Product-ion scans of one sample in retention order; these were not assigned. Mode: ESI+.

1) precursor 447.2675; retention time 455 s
- ABUNDANT, over 20%: 447.273
- LESS ABUNDANT, 5 to 20%: 113.099 117.076 147.070 176.095 191.137 195.098 197.104 207.028 243.940 263.182 265.149 301.168 311.293 380.657 403.150 403.287 430.385 444.852 445.225 445.290 445.351

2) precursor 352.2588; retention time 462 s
- ABUNDANT, over 20%: 352.262
- LOW ABUNDANCE, up to 5%: 97.102 109.053 133.088 144.107 165.111 177.167 178.951 191.146 211.033 281.909 282.906 285.169 286.170 313.195 313.246 321.904 331.308 334.319 335.192 350.181 350.304

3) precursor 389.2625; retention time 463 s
- ABUNDANT, over 20%: 389.267
- LESS ABUNDANT, 5 to 20%: 149.022 248.173 251.205 279.170 291.161 322.244 324.194 368.215 387.258
- LOW ABUNDANCE, up to 5%: 121.101 146.981 147.087 167.035 195.115 257.116 295.199 329.255 341.203 368.857

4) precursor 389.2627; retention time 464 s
- ABUNDANT, over 20%: 389.268
- LESS ABUNDANT, 5 to 20%: 149.024
- LOW ABUNDANCE, up to 5%: 97.059 157.069 165.096 167.031 189.044 193.057 221.099 243.159 249.181 263.160 266.957 275.172 320.948 321.238 322.234 330.245 354.011 369.242 372.229 385.331

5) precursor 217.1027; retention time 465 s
- ABUNDANT, over 20%: 217.104
- LESS ABUNDANT, 5 to 20%: 112.989 121.099 180.178 181.098 193.146 215.124
- LOW ABUNDANCE, up to 5%: 120.089 135.120 137.826 152.189 165.165 175.127 189.044 200.926 215.092

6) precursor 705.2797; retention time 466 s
- ABUNDANT, over 20%: 517.220 705.289
- LESS ABUNDANT, 5 to 20%: 253.069 406.250 413.276 417.165 429.256 466.336 489.260 518.222 545.215 557.212 558.219 602.242 659.246 659.586 660.251 675.272 676.267 687.276 688.281 703.428

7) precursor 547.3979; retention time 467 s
- ABUNDANT, over 20%: 293.180 294.182 311.189 312.191 329.198 547.404
- LESS ABUNDANT, 5 to 20%: 237.222 352.221
- LOW ABUNDANCE, up to 5%: 299.197 313.201 315.184 521.246 545.316

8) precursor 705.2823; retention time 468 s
- ABUNDANT, over 20%: 631.248 659.249 675.274 705.290
- LESS ABUNDANT, 5 to 20%: 429.264 431.186 517.219 518.232 529.215 545.213 557.210 558.222 575.221 585.202 591.267 599.276 613.244 660.249 673.296 676.278 687.279 703.401

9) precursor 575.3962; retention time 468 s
- ABUNDANT, over 20%: 299.196 300.200 575.402
- LESS ABUNDANT, 5 to 20%: 277.200

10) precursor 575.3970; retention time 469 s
- ABUNDANT, over 20%: 299.196 575.402
- LESS ABUNDANT, 5 to 20%: 300.199

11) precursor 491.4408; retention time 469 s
- ABUNDANT, over 20%: 237.223 473.435 474.440 491.446
- LESS ABUNDANT, 5 to 20%: 91.061 109.100 149.133 161.136 171.118 193.085 217.100 220.215 293.180 333.239 447.277 453.298 455.426 456.424 473.563 488.321 489.287 489.317

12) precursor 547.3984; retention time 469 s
- ABUNDANT, over 20%: 293.180 311.189 329.201 547.404
- LESS ABUNDANT, 5 to 20%: 294.182 312.194 313.188 330.200

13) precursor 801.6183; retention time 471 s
- ABUNDANT, over 20%: 293.180 294.181 311.190 329.199 547.404 548.407
- LESS ABUNDANT, 5 to 20%: 297.173 312.194 313.199 315.181 549.407 551.401
- LOW ABUNDANCE, up to 5%: 571.444

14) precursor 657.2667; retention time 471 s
- ABUNDANT, over 20%: 550.295 657.274
- LESS ABUNDANT, 5 to 20%: 237.222 293.178 299.198 311.189 491.343 547.407 548.407 551.296 578.291
- LOW ABUNDANCE, up to 5%: 255.231 274.208 274.713 325.276 353.265 477.229 549.421 552.297 563.260 654.317 655.269

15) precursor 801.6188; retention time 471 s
- ABUNDANT, over 20%: 293.178 311.188 329.198 547.403 548.409
- LESS ABUNDANT, 5 to 20%: 125.998 159.114 213.114 294.185 297.177 312.196 330.209 363.244 393.231 454.474 456.104 464.280 549.409 550.325 699.413 735.311 799.390

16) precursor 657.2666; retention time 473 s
- ABUNDANT, over 20%: 657.274
- LESS ABUNDANT, 5 to 20%: 536.280 537.288 550.293 551.293 563.249 578.289
- LOW ABUNDANCE, up to 5%: 247.171 274.208 282.278 311.189 353.267 422.420 477.226 477.299 484.298 548.403 550.338 552.298 579.290 635.274 654.313

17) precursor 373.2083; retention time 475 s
- ABUNDANT, over 20%: 373.211
- LESS ABUNDANT, 5 to 20%: 371.256
- LOW ABUNDANCE, up to 5%: 121.101 127.115 171.082 173.058 190.132 222.106 237.217 239.044 239.137 268.266 284.244 286.231 299.198 302.108 304.262 330.249 331.201 337.313 371.131 371.164

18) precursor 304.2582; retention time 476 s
- ABUNDANT, over 20%: 304.262
- LESS ABUNDANT, 5 to 20%: 117.068 121.101 131.084 142.074 151.097 157.020 157.097 163.145 168.091 169.086 207.123 236.097 256.239 270.137 273.168 284.188 302.168 302.192
- LOW ABUNDANCE, up to 5%: 147.024 201.075 286.201

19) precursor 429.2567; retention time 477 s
- ABUNDANT, over 20%: 429.260
- LESS ABUNDANT, 5 to 20%: 116.058 199.138 203.109 241.135 245.066 264.042 273.220 282.790 282.910 286.180 288.146 306.193 311.185 317.201 339.238 367.260 389.172 405.279 410.242 427.243 427.315

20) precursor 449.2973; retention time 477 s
- ABUNDANT, over 20%: 449.301
- LESS ABUNDANT, 5 to 20%: 117.072 121.103 134.123 145.100 158.094 175.040 183.069 197.032 218.117 232.144 237.223 242.174 329.688 362.031 370.310 385.807 389.714 407.655 408.250 410.779 431.364

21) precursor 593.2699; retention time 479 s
- ABUNDANT, over 20%: 593.275
- LESS ABUNDANT, 5 to 20%: 549.249 550.245 550.280 564.271 578.254
- LOW ABUNDANCE, up to 5%: 172.106 308.152 488.226 492.209 507.245 521.261 522.225 552.271 560.224 565.273 573.397 575.270 576.260 577.279 579.242 591.376

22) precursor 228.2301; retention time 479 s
- ABUNDANT, over 20%: 228.230
- LESS ABUNDANT, 5 to 20%: 60.943 103.079 127.972 143.942 153.124 156.093 158.096 158.986 198.123 226.068 226.182

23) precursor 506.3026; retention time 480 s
- ABUNDANT, over 20%: 446.287 506.306
- LESS ABUNDANT, 5 to 20%: 163.113 203.106 231.196 235.204 237.218 254.061 273.220 290.211 311.179 360.242 389.271 417.274 429.260 465.271 467.343 467.385 483.217 491.274 493.747 503.243

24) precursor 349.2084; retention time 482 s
- ABUNDANT, over 20%: 349.211
- LESS ABUNDANT, 5 to 20%: 344.198 347.246
- LOW ABUNDANCE, up to 5%: 113.112 185.097 194.845 208.169 218.173 255.214 265.197 289.184 309.150 311.271 314.806 333.174 347.113 347.150

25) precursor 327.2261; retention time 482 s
- ABUNDANT, over 20%: 327.230
- LESS ABUNDANT, 5 to 20%: 98.982 113.146 121.098 133.090 135.118 137.129 139.114 148.076 149.043 183.139 226.170 241.135 243.135 247.891 253.256 259.162 282.278 285.278 286.311 325.269 325.309

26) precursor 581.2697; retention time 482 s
- ABUNDANT, over 20%: 581.277
- LESS ABUNDANT, 5 to 20%: 453.225 465.187 553.275 554.251 579.349
- LOW ABUNDANCE, up to 5%: 361.206 421.201 436.220 451.174 451.214 452.219 454.228 466.190 479.209 480.205 509.254 526.254 535.237 537.277 537.314 552.234

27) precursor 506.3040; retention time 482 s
- ABUNDANT, over 20%: 446.284 447.292 506.308
- LESS ABUNDANT, 5 to 20%: 78.051 131.088 132.038 149.024 191.148 209.046 221.137 241.203 245.151 274.214 307.225 343.196 354.256 359.223 385.162 401.000 418.265 458.206 467.359

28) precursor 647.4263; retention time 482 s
- ABUNDANT, over 20%: 343.193 344.198 361.204
- LESS ABUNDANT, 5 to 20%: 167.148 193.154 233.088 287.241 304.229 327.224 346.005 347.192 347.247 350.224 362.208 647.431
- LOW ABUNDANCE, up to 5%: 162.029 183.120 319.235 349.216 367.291 611.243 612.410

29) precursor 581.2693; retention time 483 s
- ABUNDANT, over 20%: 581.274
- LESS ABUNDANT, 5 to 20%: 451.176 453.228 537.305 553.247 553.280 554.285
- LOW ABUNDANCE, up to 5%: 235.130 409.235 435.214 436.223 465.192 466.223 479.207 480.217 492.216 493.226 525.254 551.226 554.250 555.256 579.250

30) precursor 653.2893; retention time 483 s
- ABUNDANT, over 20%: 349.211 350.215
- LESS ABUNDANT, 5 to 20%: 579.254 653.298

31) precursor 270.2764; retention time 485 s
- ABUNDANT, over 20%: 228.231 270.279
- LESS ABUNDANT, 5 to 20%: 127.147 143.999 157.109 158.960 201.053 211.211 214.234 228.021 229.125 229.219 229.248 230.244 239.131
- LOW ABUNDANCE, up to 5%: 95.093 139.077 159.089 193.190 225.061 225.225 251.199

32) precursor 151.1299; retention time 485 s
- ABUNDANT, over 20%: 134.095 135.105 151.128
- LESS ABUNDANT, 5 to 20%: 85.956 106.026 120.082 136.107

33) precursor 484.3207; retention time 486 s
- ABUNDANT, over 20%: 216.123 424.305 425.307
- LESS ABUNDANT, 5 to 20%: 154.096 209.121 209.194 231.738 274.083 278.249 283.269 345.270 349.215 377.109 378.269 419.175 426.312 442.467 444.151 481.261 482.269 482.327 482.372

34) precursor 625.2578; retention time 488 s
- ABUNDANT, over 20%: 451.215 537.280 625.266
- LESS ABUNDANT, 5 to 20%: 309.206 315.103 325.202 387.197 417.226 423.219 463.209 465.229 494.256 520.218 523.241 539.259 547.227 548.226 566.290 567.291 595.281 623.372 623.416

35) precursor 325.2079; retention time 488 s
- ABUNDANT, over 20%: 325.210
- LESS ABUNDANT, 5 to 20%: 93.068 97.108 109.099 181.152 221.194 223.223 256.124 262.202 271.211 277.215 280.716 281.178 282.177 283.189 283.701 287.198 289.716 307.274 317.244 323.184 323.256

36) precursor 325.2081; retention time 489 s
- ABUNDANT, over 20%: 325.213
- LESS ABUNDANT, 5 to 20%: 262.202 299.195
- LOW ABUNDANCE, up to 5%: 149.034 165.119 197.191 251.199 261.244 262.708 270.157 271.206 278.115 279.257 280.211 280.729 281.179 286.181 287.190 291.328 298.216 299.941 308.801

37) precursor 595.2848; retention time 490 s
- ABUNDANT, over 20%: 595.293
- LESS ABUNDANT, 5 to 20%: 386.187 593.277
- LOW ABUNDANCE, up to 5%: 239.118 253.133 319.196 328.164 361.183 371.170 387.191 463.203 465.230 467.234 477.230 478.235 493.222 521.267 549.246 549.275 565.239 577.279 578.285

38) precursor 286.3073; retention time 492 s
- ABUNDANT, over 20%: 284.296 286.311
- LESS ABUNDANT, 5 to 20%: 124.125 125.985 144.148 168.027 187.164 219.097 220.124 225.218 228.233 231.175 235.242 243.234 244.233 261.240 284.335
- LOW ABUNDANCE, up to 5%: 125.135 139.148 164.134 220.937 283.977

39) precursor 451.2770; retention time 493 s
- ABUNDANT, over 20%: 389.283 451.283
- LESS ABUNDANT, 5 to 20%: 390.282 449.294
- LOW ABUNDANCE, up to 5%: 101.064 105.072 133.088 143.086 152.996 203.106 219.047 226.098 264.129 281.156 317.918 322.170 391.166 419.746 432.324 433.261 437.341 448.195

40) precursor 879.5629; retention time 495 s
- ABUNDANT, over 20%: 451.283 452.283
- LESS ABUNDANT, 5 to 20%: 389.279 390.284 454.294
- LOW ABUNDANCE, up to 5%: 123.120 184.894 187.149 492.942

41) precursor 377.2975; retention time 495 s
- ABUNDANT, over 20%: 375.223 377.301
- LESS ABUNDANT, 5 to 20%: 119.085 122.097 125.062 129.068 145.103 181.103 187.154 191.110 207.062 211.148 229.127 271.138 277.195 300.209 301.140 313.229 335.196 352.170 358.997 362.296

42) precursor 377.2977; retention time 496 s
- ABUNDANT, over 20%: 377.303
- LESS ABUNDANT, 5 to 20%: 142.083 293.175 353.266 375.173 375.224
- LOW ABUNDANCE, up to 5%: 142.124 145.097 147.080 147.119 186.141 197.124 199.034 262.102 263.237 278.124 280.212 311.190 313.209 316.667 335.157 336.189

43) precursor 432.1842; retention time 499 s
- ABUNDANT, over 20%: 396.211 432.188
- LESS ABUNDANT, 5 to 20%: 169.054 182.064 226.950 360.234 397.213 398.208
- LOW ABUNDANCE, up to 5%: 126.034 168.048 170.060 178.068 250.128 338.165 362.231 365.263 399.213 429.295

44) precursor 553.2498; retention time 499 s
- ABUNDANT, over 20%: 553.257
- LESS ABUNDANT, 5 to 20%: 136.091 169.101 179.142 210.126 218.078 251.125 269.110 283.278 416.883 417.135 419.186 425.206 439.352 472.488 494.303 508.887 513.301 539.371 550.258 550.631 551.353

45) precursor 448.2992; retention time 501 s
- ABUNDANT, over 20%: 448.303
- LESS ABUNDANT, 5 to 20%: 123.117 212.122 226.951 306.203 313.214 318.184 339.165 401.291 445.291
- LOW ABUNDANCE, up to 5%: 109.061 146.111 151.045 167.071 196.039 247.149 267.035 314.217 323.925 368.303 379.121 409.352

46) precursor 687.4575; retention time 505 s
- ABUNDANT, over 20%: 355.228
- LESS ABUNDANT, 5 to 20%: 356.230 357.232 684.435
- LOW ABUNDANCE, up to 5%: 156.136 428.233 519.249 683.439 685.383

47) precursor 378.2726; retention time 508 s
- ABUNDANT, over 20%: 376.278 378.277
- LESS ABUNDANT, 5 to 20%: 107.005 133.062 147.121 205.196 207.165 235.073 236.216 291.225 303.251 323.084 335.266 337.273 338.883 339.290 341.309 346.128 359.257 361.369 365.139 376.249

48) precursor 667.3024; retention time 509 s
- ABUNDANT, over 20%: 354.276 355.276 667.311
- LESS ABUNDANT, 5 to 20%: 124.042 258.080 283.261 305.164 321.134 325.212 339.285 340.290 375.222 428.706 460.233 500.657 560.295 561.322 591.266 621.184 634.320 665.305 665.404

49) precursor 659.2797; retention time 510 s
- ABUNDANT, over 20%: 659.285
- LESS ABUNDANT, 5 to 20%: 339.287
- LOW ABUNDANCE, up to 5%: 175.125 207.125 215.182 305.167 329.176 330.166 331.218 332.230 340.293 349.185 351.226 391.162 469.173 562.370 583.243 597.270 638.304 640.296 643.306 657.373

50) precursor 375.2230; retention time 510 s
- ABUNDANT, over 20%: 375.226
- LESS ABUNDANT, 5 to 20%: 105.067 150.131 156.138 157.142 199.147 201.134 211.062 243.207 256.162 278.217 295.240 306.897 332.230 332.332 341.247 341.301 354.168 372.340 373.248
- LOW ABUNDANCE, up to 5%: 198.196

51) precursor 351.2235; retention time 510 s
- ABUNDANT, over 20%: 91.054 129.068 144.101 214.263 225.201 249.055 309.686 313.071 331.297 336.312 349.183 351.227
- LESS ABUNDANT, 5 to 20%: 81.980 185.097 193.054 203.061 265.155 271.165 276.196 287.231 299.179 308.258

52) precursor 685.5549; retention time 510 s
- ABUNDANT, over 20%: 354.277 355.280 683.434
- LESS ABUNDANT, 5 to 20%: 217.107 253.120 260.114 265.950 267.123 328.234 332.321 349.197 351.223 374.273 375.227 387.219 459.293 546.131 610.393 616.174 659.283 682.383 683.315

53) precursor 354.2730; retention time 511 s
- ABUNDANT, over 20%: 354.278
- LESS ABUNDANT, 5 to 20%: 112.052 141.129 147.113 158.099 191.901 270.307 312.223 313.293 323.177 325.209 331.302 335.296 351.225 352.229
- LOW ABUNDANCE, up to 5%: 144.095 267.152 280.264 288.167 339.180 343.219 352.325

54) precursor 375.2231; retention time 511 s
- ABUNDANT, over 20%: 375.227
- LESS ABUNDANT, 5 to 20%: 184.026 184.091 201.160 234.951 266.954 294.871 318.241 332.300 341.310 355.368 358.277 372.393 373.696
- LOW ABUNDANCE, up to 5%: 92.059 156.133 213.082 261.214 295.192 331.230 354.362 373.215

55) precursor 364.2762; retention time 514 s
- ABUNDANT, over 20%: 226.951 364.281
- LESS ABUNDANT, 5 to 20%: 124.118 158.963 172.099 172.993 250.881 280.293 282.252 282.295 303.117 308.133 321.234 324.119 328.296 334.314 335.313 347.318 362.157 362.186 362.272
- LOW ABUNDANCE, up to 5%: 252.270

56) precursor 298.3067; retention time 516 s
- ABUNDANT, over 20%: 96.093 97.988 102.089 111.112 125.131 153.124 158.931 186.929 199.850 210.935 217.110 228.232 239.239 240.231 243.906 246.021 251.202 257.245 267.133 269.173 279.220 296.319

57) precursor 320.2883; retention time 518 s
- ABUNDANT, over 20%: 320.293
- LOW ABUNDANCE, up to 5%: 125.135 146.087 153.945 208.839 219.206 237.116 251.208 251.240 252.120 257.087 259.130 260.201 265.905 273.135 274.043 274.884 277.215 281.032 313.043 318.159 318.237

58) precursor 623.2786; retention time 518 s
- ABUNDANT, over 20%: 623.285
- LESS ABUNDANT, 5 to 20%: 321.305 422.245 461.217 475.201 476.218 477.234 485.233 504.244 515.245 531.238 532.235 533.255 549.245 550.257 551.263 552.261 559.235 560.240 605.275 621.365
- LOW ABUNDANCE, up to 5%: 606.279

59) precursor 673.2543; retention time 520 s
- ABUNDANT, over 20%: 673.262
- LESS ABUNDANT, 5 to 20%: 299.126 331.234 363.218 385.243 419.221 475.206 497.186 513.186 515.189 540.171 552.232 587.730 599.224 600.224 628.213 653.468 670.626 671.258 671.333 671.435
- LOW ABUNDANCE, up to 5%: 190.920

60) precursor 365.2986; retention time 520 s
- ABUNDANT, over 20%: 103.055 123.084 130.072 133.101 142.076 183.123 191.139 199.167 200.982 209.153 217.151 237.153 251.177 253.193 284.285 301.209 306.163 320.197 348.328 350.266 363.158 363.313

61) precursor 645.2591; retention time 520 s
- ABUNDANT, over 20%: 537.228 645.267
- LESS ABUNDANT, 5 to 20%: 187.125 210.150 231.136 301.214 302.216 362.297 470.250 538.229 555.241 556.238 558.249 582.220 584.410 602.275 607.423 625.446 627.255 628.255 642.390 643.399

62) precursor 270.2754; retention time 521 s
- ABUNDANT, over 20%: 107.085 123.118 135.116 139.114 177.158 191.176 195.180 225.139 233.226 251.238
- LESS ABUNDANT, 5 to 20%: 50.929 97.064 100.076 115.072 118.147 127.111 129.096 164.169 167.141 234.199 234.229 252.241

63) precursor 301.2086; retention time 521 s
- ABUNDANT, over 20%: 258.252 301.212
- LESS ABUNDANT, 5 to 20%: 240.237 257.246 259.254 276.261
- LOW ABUNDANCE, up to 5%: 95.083 103.073 104.080 108.087 123.113 138.138 138.892 145.129 149.133 168.145 188.077 221.235 239.239 242.251 253.269 275.261

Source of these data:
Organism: Cyanobacteria
Mass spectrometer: maXis
Preparation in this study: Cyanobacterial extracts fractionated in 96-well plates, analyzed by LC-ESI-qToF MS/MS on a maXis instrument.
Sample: method: LC-ESI-qToF MS/MS, maXis
Project: Cyanobacteria
